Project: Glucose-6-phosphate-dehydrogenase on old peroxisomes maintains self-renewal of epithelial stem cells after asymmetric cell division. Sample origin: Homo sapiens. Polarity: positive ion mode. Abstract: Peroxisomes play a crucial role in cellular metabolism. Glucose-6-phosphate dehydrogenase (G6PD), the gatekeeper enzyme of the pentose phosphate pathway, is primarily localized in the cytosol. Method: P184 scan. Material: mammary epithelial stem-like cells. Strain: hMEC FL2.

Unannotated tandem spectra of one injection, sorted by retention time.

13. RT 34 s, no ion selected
| m/z | Relative intensity (%) |
| ----- | ----- |
| 419.8000 | 61 |
| 499.4000 | 61 |
| 502.7000 | 100 |
| 504.0000 | 61 |
| 654.7000 | 96 |
| 734.8000 | 92 |
| 787.9000 | 84 |
| 803.7000 | 65 |
| 804.5000 | 61 |
| 990.2000 | 61 |

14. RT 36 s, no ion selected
| m/z | Relative intensity (%) |
| ----- | ----- |
| 412.3000 | 96 |
| 464.4000 | 92 |
| 479.5000 | 61 |
| 485.8000 | 79 |
| 503.2000 | 67 |
| 539.7000 | 100 |
| 614.9000 | 68 |
| 636.8000 | 69 |
| 731.7000 | 97 |
| 904.3000 | 81 |

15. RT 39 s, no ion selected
| m/z | Relative intensity (%) |
| ----- | ----- |
| 419.8000 | 46 |
| 444.2000 | 77 |
| 488.5000 | 71 |
| 536.2000 | 71 |
| 578.9000 | 46 |
| 592.3000 | 58 |
| 620.7000 | 61 |
| 658.6000 | 47 |
| 707.9000 | 100 |
| 910.6000 | 46 |

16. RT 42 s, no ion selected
| m/z | Relative intensity (%) |
| ----- | ----- |
| 401.2000 | 58 |
| 413.1000 | 54 |
| 426.3000 | 54 |
| 440.6000 | 61 |
| 471.2000 | 74 |
| 566.6000 | 100 |
| 704.5000 | 80 |
| 733.8000 | 77 |
| 760.3000 | 69 |
| 767.7000 | 83 |

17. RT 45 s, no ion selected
| m/z | Relative intensity (%) |
| ----- | ----- |
| 458.4000 | 41 |
| 528.4000 | 39 |
| 535.7000 | 47 |
| 553.6000 | 45 |
| 566.5000 | 100 |
| 583.3000 | 59 |
| 586.6000 | 42 |
| 588.3000 | 47 |
| 730.9000 | 50 |
| 883.3000 | 51 |

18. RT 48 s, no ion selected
| m/z | Relative intensity (%) |
| ----- | ----- |
| 412.5000 | 100 |
| 493.4000 | 44 |
| 556.5000 | 34 |
| 594.1000 | 41 |
| 597.2000 | 41 |
| 612.1000 | 50 |
| 619.4000 | 36 |
| 626.9000 | 41 |
| 726.3000 | 34 |
| 733.9000 | 39 |

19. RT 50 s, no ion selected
| m/z | Relative intensity (%) |
| ----- | ----- |
| 412.5000 | 100 |
| 516.2000 | 62 |
| 533.1000 | 83 |
| 552.4000 | 57 |
| 737.8000 | 48 |
| 783.8000 | 78 |
| 816.6000 | 52 |
| 897.0000 | 48 |
| 981.3000 | 53 |
| 989.9000 | 48 |

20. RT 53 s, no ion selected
| m/z | Relative intensity (%) |
| ----- | ----- |
| 439.3000 | 54 |
| 491.0000 | 58 |
| 514.6000 | 100 |
| 525.6000 | 95 |
| 582.6000 | 71 |
| 589.6000 | 81 |
| 596.7000 | 71 |
| 597.4000 | 62 |
| 691.3000 | 54 |
| 813.6000 | 77 |

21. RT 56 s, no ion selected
| m/z | Relative intensity (%) |
| ----- | ----- |
| 410.1000 | 77 |
| 492.2000 | 70 |
| 566.7000 | 59 |
| 567.4000 | 59 |
| 626.5000 | 100 |
| 677.2000 | 48 |
| 763.3000 | 53 |
| 786.9000 | 58 |
| 804.6000 | 59 |
| 863.6000 | 62 |

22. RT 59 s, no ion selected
| m/z | Relative intensity (%) |
| ----- | ----- |
| 425.9000 | 31 |
| 452.5000 | 31 |
| 524.1000 | 35 |
| 550.0000 | 31 |
| 626.5000 | 100 |
| 646.4000 | 46 |
| 758.8000 | 46 |
| 784.7000 | 44 |
| 956.5000 | 31 |
| 969.7000 | 31 |

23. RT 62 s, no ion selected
| m/z | Relative intensity (%) |
| ----- | ----- |
| 418.4000 | 71 |
| 496.4000 | 63 |
| 507.4000 | 61 |
| 511.7000 | 63 |
| 636.2000 | 100 |
| 665.4000 | 55 |
| 746.7000 | 63 |
| 748.7000 | 55 |
| 758.5000 | 75 |
| 767.7000 | 56 |

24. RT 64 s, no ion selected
| m/z | Relative intensity (%) |
| ----- | ----- |
| 404.5000 | 77 |
| 413.5000 | 75 |
| 449.3000 | 69 |
| 452.3000 | 65 |
| 471.2000 | 72 |
| 478.8000 | 65 |
| 638.1000 | 65 |
| 703.5000 | 77 |
| 758.9000 | 89 |
| 812.9000 | 100 |

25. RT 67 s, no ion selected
| m/z | Relative intensity (%) |
| ----- | ----- |
| 401.6000 | 65 |
| 413.4000 | 71 |
| 442.6000 | 71 |
| 475.4000 | 75 |
| 486.6000 | 67 |
| 542.5000 | 100 |
| 606.6000 | 82 |
| 760.6000 | 67 |
| 761.3000 | 83 |
| 925.2000 | 87 |

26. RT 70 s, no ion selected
| m/z | Relative intensity (%) |
| ----- | ----- |
| 446.6000 | 86 |
| 531.6000 | 58 |
| 544.9000 | 59 |
| 611.2000 | 59 |
| 651.0000 | 58 |
| 690.8000 | 59 |
| 877.6000 | 100 |
| 916.3000 | 59 |
| 956.1000 | 58 |
| 982.7000 | 59 |

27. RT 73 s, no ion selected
| m/z | Relative intensity (%) |
| ----- | ----- |
| 403.7000 | 73 |
| 429.5000 | 100 |
| 510.8000 | 100 |
| 512.0000 | 84 |
| 612.6000 | 68 |
| 624.7000 | 67 |
| 657.7000 | 95 |
| 684.0000 | 66 |
| 787.6000 | 80 |
| 967.9000 | 83 |

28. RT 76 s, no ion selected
| m/z | Relative intensity (%) |
| ----- | ----- |
| 428.4000 | 100 |
| 438.5000 | 60 |
| 491.6000 | 59 |
| 530.3000 | 71 |
| 531.3000 | 59 |
| 590.4000 | 80 |
| 743.6000 | 59 |
| 863.0000 | 59 |
| 902.8000 | 59 |
| 942.6000 | 59 |

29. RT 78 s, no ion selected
| m/z | Relative intensity (%) |
| ----- | ----- |
| 414.5000 | 63 |
| 507.5000 | 100 |
| 551.2000 | 59 |
| 608.4000 | 67 |
| 632.6000 | 61 |
| 657.2000 | 60 |
| 671.8000 | 77 |
| 691.5000 | 60 |
| 732.2000 | 70 |
| 925.3000 | 100 |

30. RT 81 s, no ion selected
| m/z | Relative intensity (%) |
| ----- | ----- |
| 438.4000 | 59 |
| 463.8000 | 100 |
| 552.8000 | 92 |
| 568.4000 | 71 |
| 732.5000 | 88 |
| 796.5000 | 60 |
| 915.8000 | 60 |
| 968.9000 | 60 |
| 973.5000 | 60 |
| 995.4000 | 60 |

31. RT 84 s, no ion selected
| m/z | Relative intensity (%) |
| ----- | ----- |
| 444.9000 | 93 |
| 462.8000 | 93 |
| 484.7000 | 94 |
| 604.0000 | 93 |
| 677.4000 | 100 |
| 710.2000 | 94 |
| 856.1000 | 93 |
| 882.6000 | 93 |
| 935.7000 | 94 |
| 949.0000 | 93 |

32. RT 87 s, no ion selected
| m/z | Relative intensity (%) |
| ----- | ----- |
| 424.7000 | 49 |
| 494.5000 | 100 |
| 502.1000 | 49 |
| 570.8000 | 49 |
| 577.6000 | 79 |
| 578.1000 | 68 |
| 637.0000 | 49 |
| 703.4000 | 49 |
| 743.2000 | 49 |
| 955.4000 | 49 |

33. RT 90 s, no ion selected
| m/z | Relative intensity (%) |
| ----- | ----- |
| 463.2000 | 88 |
| 468.7000 | 70 |
| 475.4000 | 83 |
| 530.4000 | 65 |
| 630.2000 | 62 |
| 664.2000 | 100 |
| 735.0000 | 94 |
| 749.6000 | 62 |
| 829.3000 | 61 |
| 962.4000 | 73 |

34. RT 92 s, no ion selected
| m/z | Relative intensity (%) |
| ----- | ----- |
| 424.7000 | 66 |
| 430.9000 | 67 |
| 466.7000 | 57 |
| 468.3000 | 79 |
| 485.4000 | 60 |
| 494.3000 | 100 |
| 577.1000 | 73 |
| 672.6000 | 54 |
| 677.5000 | 58 |
| 854.8000 | 80 |

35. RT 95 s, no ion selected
| m/z | Relative intensity (%) |
| ----- | ----- |
| 406.6000 | 70 |
| 494.3000 | 100 |
| 531.8000 | 62 |
| 592.5000 | 69 |
| 595.4000 | 81 |
| 596.7000 | 61 |
| 606.7000 | 63 |
| 649.5000 | 82 |
| 665.4000 | 77 |
| 758.4000 | 66 |

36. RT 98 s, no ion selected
| m/z | Relative intensity (%) |
| ----- | ----- |
| 431.2000 | 98 |
| 468.7000 | 92 |
| 478.5000 | 94 |
| 545.5000 | 90 |
| 597.6000 | 93 |
| 703.7000 | 95 |
| 738.5000 | 92 |
| 746.2000 | 100 |
| 787.0000 | 91 |
| 941.0000 | 88 |

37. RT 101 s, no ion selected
| m/z | Relative intensity (%) |
| ----- | ----- |
| 432.3000 | 51 |
| 494.5000 | 100 |
| 495.2000 | 49 |
| 555.4000 | 71 |
| 577.7000 | 62 |
| 594.5000 | 69 |
| 665.7000 | 63 |
| 666.3000 | 48 |
| 696.5000 | 72 |
| 760.8000 | 68 |

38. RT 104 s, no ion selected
| m/z | Relative intensity (%) |
| ----- | ----- |
| 468.3000 | 87 |
| 494.5000 | 100 |
| 508.2000 | 76 |
| 579.2000 | 90 |
| 596.6000 | 84 |
| 693.9000 | 79 |
| 739.5000 | 86 |
| 762.0000 | 70 |
| 816.7000 | 62 |
| 979.0000 | 66 |

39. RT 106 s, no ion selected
| m/z | Relative intensity (%) |
| ----- | ----- |
| 465.5000 | 66 |
| 494.2000 | 61 |
| 508.2000 | 100 |
| 594.8000 | 67 |
| 600.8000 | 67 |
| 605.8000 | 67 |
| 730.8000 | 68 |
| 792.5000 | 60 |
| 795.9000 | 54 |
| 826.3000 | 65 |

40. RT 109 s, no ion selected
| m/z | Relative intensity (%) |
| ----- | ----- |
| 494.4000 | 82 |
| 505.5000 | 86 |
| 544.7000 | 93 |
| 594.6000 | 98 |
| 605.5000 | 86 |
| 692.3000 | 68 |
| 703.9000 | 95 |
| 723.4000 | 64 |
| 758.4000 | 100 |
| 769.7000 | 63 |

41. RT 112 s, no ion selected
| m/z | Relative intensity (%) |
| ----- | ----- |
| 460.3000 | 95 |
| 494.2000 | 70 |
| 495.5000 | 67 |
| 507.1000 | 93 |
| 520.4000 | 80 |
| 522.5000 | 100 |
| 537.5000 | 58 |
| 696.3000 | 60 |
| 721.4000 | 65 |
| 762.7000 | 61 |

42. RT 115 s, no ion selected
| m/z | Relative intensity (%) |
| ----- | ----- |
| 468.4000 | 74 |
| 482.4000 | 100 |
| 507.1000 | 96 |
| 572.8000 | 62 |
| 619.8000 | 86 |
| 705.7000 | 60 |
| 759.9000 | 81 |
| 814.6000 | 72 |
| 858.0000 | 69 |
| 877.6000 | 85 |
